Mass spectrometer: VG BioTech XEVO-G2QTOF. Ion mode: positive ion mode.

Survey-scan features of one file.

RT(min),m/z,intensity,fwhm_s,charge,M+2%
10.68,284.912,3.1e2,2,-,-
10.68,190.960,1.4e2,5,-,-
10.69,101.068,1.4e2,5,-,-
10.69,255.230,1.8e2,4,-,-
10.69,160.985,1.5e2,2,-,-
10.69,102.128,1.2e2,5,-,-
10.70,267.261,1.4e2,4,-,-
10.70,256.915,1.3e2,5,-,-
10.70,158.963,1.3e2,3,-,-
10.71,132.532,2.1e2,2,-,-
10.71,85.076,1.7e2,2,-,-
10.71,284.264,1.2e2,4,-,-
10.74,91.503,4.2e2,2,-,-
10.74,186.977,2.9e2,4,-,-
10.74,109.523,1.6e2,3,-,-
10.74,174.955,1.4e2,4,-,-
10.74,130.051,1.4e2,4,-,-
10.74,99.512,1.2e2,4,-,-
10.74,141.983,2.8e2,3,-,-
10.74,131.533,2.6e2,6,-,-
10.74,224.161,2.1e2,3,-,-
10.74,110.019,1.9e2,4,-,-
10.74,148.059,1.2e2,3,-,-
10.75,113.014,2.4e2,3,-,-
10.75,281.244,1.6e2,4,-,-
10.75,163.040,1.5e2,3,-,-
10.75,140.995,2.3e2,4,-,-
10.75,112.519,4.2e2,6,-,-
10.76,156.990,2.0e2,9,-,-
10.76,142.988,1.4e2,2,-,-
10.77,186.983,3.4e2,6,-,-
10.77,255.235,1.7e2,3,-,-
10.77,186.978,2.1e2,1,-,-
10.77,149.929,1.4e2,5,-,-
10.78,140.998,1.3e2,3,-,-
10.78,297.239,1.3e2,2,-,-
10.78,111.523,2.9e2,2,-,-
10.78,182.962,1.7e2,3,-,-
10.78,284.266,1.4e2,3,-,-
10.79,142.122,4.1e2,6,1,-
10.79,355.094,1.4e2,2,-,-
10.79,639.441,2.5e2,1,-,-
10.80,255.228,1.7e2,3,-,-
10.80,449.267,1.7e2,2,-,-
10.80,163.037,1.7e2,2,-,-
10.80,149.931,1.6e2,3,-,-
10.81,85.075,1.3e2,1,-,-
10.82,255.236,2.6e2,2,-,-
10.82,684.489,1.1e2,5,-,-
10.82,224.167,3.3e2,2,-,-
10.82,265.254,1.9e2,1,-,-
10.82,182.964,1.1e2,2,-,-
10.83,227.194,1.5e2,3,-,-
10.83,353.081,1.2e2,1,-,-
10.84,171.148,3.0e2,2,-,-
10.84,591.401,1.4e2,1,-,-
10.84,639.428,3.3e2,3,-,-
10.84,685.502,1.2e2,2,-,-
10.85,284.915,1.4e2,7,-,-
10.85,297.247,2.3e2,3,-,-
10.85,182.960,1.9e2,4,-,-
10.85,299.262,1.5e2,2,-,-
10.85,173.134,1.3e2,4,-,-
10.86,149.024,2.2e2,3,-,-
10.86,509.407,2.2e2,5,-,-
10.86,279.154,2.0e2,4,-,-
10.87,299.255,2.6e2,7,-,-
10.87,255.198,1.2e2,6,-,-
10.87,449.103,3.2e2,6,-,-
10.87,223.989,3.0e2,10,-,-
10.87,381.075,2.4e2,3,-,-
10.87,635.422,2.0e2,9,-,-
10.87,487.221,1.8e2,5,-,-
10.87,213.186,1.4e2,4,-,-
10.87,285.267,1.4e2,3,-,-
10.88,297.240,4.3e2,3,-,-
10.88,377.319,2.7e2,3,-,-
10.88,181.118,2.1e2,3,-,-
10.88,99.082,2.0e2,4,-,-
10.88,213.224,1.7e2,3,-,-
10.88,635.408,1.5e2,6,-,-
10.88,571.463,1.1e2,8,-,-
10.91,482.409,3.9e2,4,-,-
10.91,279.227,3.7e2,3,-,-
10.91,373.258,3.3e2,5,-,-
10.91,202.178,2.0e2,5,-,-
10.91,723.466,1.9e2,4,-,-
10.91,510.441,1.6e2,5,-,-
10.91,263.231,1.5e2,8,-,-
10.91,97.101,1.3e2,4,-,-
10.91,527.425,1.1e2,4,-,-
10.91,153.130,4.3e2,5,-,-
10.91,235.208,2.1e2,3,-,-
10.91,268.081,2.1e2,4,-,-
10.91,253.216,1.6e2,12,-,-
10.91,123.119,1.6e2,6,-,-
10.91,482.390,1.5e2,4,-,-
10.91,371.239,1.3e2,2,-,-
10.91,158.963,1.2e2,5,-,-
10.91,702.529,1.2e2,4,-,-
10.92,333.304,3.1e2,6,-,-
10.92,422.380,2.3e2,6,-,-
10.92,466.402,2.1e2,5,-,-
10.92,691.405,2.1e2,3,-,-
10.92,767.502,2.0e2,7,-,-
10.92,136.021,1.8e2,3,-,-
10.92,460.316,1.6e2,5,-,-
10.92,282.277,1.2e2,4,-,-
10.93,352.324,4.3e2,4,-,-
10.93,285.279,2.0e2,6,-,-
10.93,614.495,1.9e2,5,-,-
10.93,207.157,1.4e2,5,-,-
10.93,636.415,1.2e2,3,-,-
10.93,181.121,3.1e2,4,-,-
10.93,371.261,2.2e2,4,-,-
10.93,227.201,1.9e2,9,-,-
10.93,137.133,1.8e2,8,-,-
10.93,158.156,1.4e2,5,-,-
10.93,109.521,1.2e2,10,-,-
10.93,182.957,1.2e2,3,-,-
10.94,526.432,4.3e2,7,-,-
10.94,591.382,3.7e2,5,-,-
10.94,570.452,3.2e2,13,-,-
10.94,353.215,1.6e2,3,-,-
10.94,349.177,1.2e2,3,-,-
10.94,289.179,1.1e2,3,-,-
10.95,391.284,3.3e2,8,-,-
10.95,658.515,2.2e2,3,-,-
10.95,170.097,2.0e2,6,-,-
10.95,466.419,1.8e2,7,-,-
10.95,95.086,1.2e2,12,-,-
10.95,269.246,1.2e2,4,-,-
10.96,438.380,4.1e2,8,-,-
10.96,465.382,3.3e2,3,-,-
10.96,187.127,2.5e2,3,-,-
10.96,268.084,2.3e2,4,-,-
10.96,241.216,2.2e2,6,-,-
10.96,509.394,1.8e2,3,-,-
10.96,236.142,1.6e2,3,-,-
10.96,111.116,1.4e2,7,-,-
10.96,297.252,1.4e2,6,-,-
10.97,265.251,3.4e2,6,-,-
10.97,179.070,2.5e2,3,-,-
10.97,282.254,2.2e2,3,-,-
10.97,235.177,2.2e2,5,-,-
10.97,89.505,2.0e2,5,-,-
10.97,723.476,1.8e2,6,-,-
10.97,416.280,1.5e2,5,-,-
10.97,213.189,1.2e2,6,-,-
10.98,503.330,4.1e2,5,1,-
10.98,279.235,2.6e2,7,-,-
10.98,528.247,1.9e2,5,-,-
10.99,394.353,2.5e2,8,-,-
10.99,202.176,2.4e2,10,-,-
10.99,614.483,2.3e2,8,-,-
10.99,151.097,1.9e2,11,-,-
10.99,279.163,1.3e2,13,-,-
11.00,459.316,3.8e2,10,-,-
11.00,343.222,1.1e2,6,-,-
11.01,153.131,3.5e2,6,-,-
11.01,200.163,3.4e2,10,-,-
11.01,526.438,3.0e2,8,-,-
11.01,207.159,2.9e2,17,-,-
11.01,285.268,1.9e2,6,-,-
11.01,228.195,1.3e2,9,-,-
11.05,279.096,2.5e2,6,-,-
11.05,367.186,1.9e2,9,-,-
11.05,114.091,1.6e2,23,-,-
11.05,391.273,1.3e2,9,-,-
11.05,281.288,1.1e2,7,-,-
11.06,611.323,3.9e2,6,-,-
11.06,315.253,3.5e2,4,-,-
11.06,295.221,3.1e2,7,-,-
11.06,353.205,1.8e2,6,-,-
11.06,88.077,1.3e2,9,-,-
11.06,590.373,1.3e2,7,-,-
11.06,590.398,1.2e2,5,-,-
11.07,285.222,1.7e2,9,-,-
11.07,139.986,1.1e2,9,-,-
11.09,112.086,1.4e2,7,-,-
11.10,284.292,2.5e2,6,-,-
11.10,254.148,1.9e2,4,-,-
11.12,235.180,3.6e2,5,-,-
11.12,283.286,1.8e2,7,-,-
11.12,281.294,1.4e2,17,-,-
11.12,659.231,1.3e2,3,-,-
11.13,282.220,3.6e2,4,-,-
11.13,255.159,1.2e2,6,-,-
11.14,198.146,1.7e2,11,-,-
11.14,195.120,1.5e2,8,-,-
11.14,279.086,1.2e2,6,-,-
11.15,187.125,4.2e2,6,-,-
11.15,142.098,2.7e2,13,-,-
11.15,295.227,2.3e2,14,-,-
11.15,235.134,2.0e2,8,-,-
11.15,289.137,2.0e2,5,-,-
11.15,284.911,1.3e2,6,-,-
11.15,140.108,1.2e2,9,-,-
11.18,100.075,3.1e2,15,-,-
11.18,338.335,2.8e2,5,-,-
